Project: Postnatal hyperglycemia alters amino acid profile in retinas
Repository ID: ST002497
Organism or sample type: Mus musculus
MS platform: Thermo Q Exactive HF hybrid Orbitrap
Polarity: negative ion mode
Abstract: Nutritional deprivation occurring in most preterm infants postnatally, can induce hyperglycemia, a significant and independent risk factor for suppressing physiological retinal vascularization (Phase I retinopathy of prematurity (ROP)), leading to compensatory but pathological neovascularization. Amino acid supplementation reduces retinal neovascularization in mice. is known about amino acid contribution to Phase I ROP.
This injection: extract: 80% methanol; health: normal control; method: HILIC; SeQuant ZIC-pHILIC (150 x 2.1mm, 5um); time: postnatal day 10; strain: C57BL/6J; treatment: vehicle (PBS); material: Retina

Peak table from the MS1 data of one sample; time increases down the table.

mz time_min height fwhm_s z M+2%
112.939 3.36 8.8e4 16 - -
112.875 3.36 7.7e4 12 - -
113.022 3.36 6.1e4 12 - -
113.030 3.36 6.0e4 12 - -
90.970 3.36 4.3e4 23 - -
222.845 3.39 1.5e5 19 - -
905.057 3.39 8.1e4 15 - -
353.542 3.39 7.4e4 16 - -
279.342 3.41 8.5e4 16 - -
157.130 3.41 8.1e4 16 - -
186.997 3.41 6.7e4 13 - -
69.835 3.41 6.2e4 15 - -
202.028 3.43 1.4e5 14 - -
166.956 3.43 1.3e5 125 - -
294.903 3.43 8.7e4 8 - -
170.996 3.43 8.4e4 13 - -
176.989 3.43 6.3e4 16 - -
113.317 3.45 8.9e4 18 - -
115.075 3.45 8.6e4 48 - -
165.077 3.45 7.1e4 12 - -
226.269 3.45 5.4e4 8 - -
95.024 3.48 1.4e5 6 - -
162.066 3.48 1.4e5 12 - -
202.072 3.48 1.4e5 6 - -
172.062 3.48 1.3e5 6 - -
160.062 3.48 1.3e5 6 - -
90.009 3.48 1.3e5 6 - -
162.077 3.48 1.3e5 5 - -
161.046 3.48 1.1e5 7 - -
112.898 3.48 1.1e5 17 - -
158.046 3.48 1.1e5 5 - -
200.093 3.48 1.1e5 8 - -
84.019 3.48 1.0e5 8 - -
134.071 3.48 1.0e5 12 - -
161.082 3.48 1.0e5 6 - -
191.093 3.48 1.0e5 7 - -
212.093 3.48 8.7e4 7 - -
204.088 3.48 8.2e4 11 - -
229.084 3.48 7.8e4 9 - -
151.061 3.48 7.8e4 8 - -
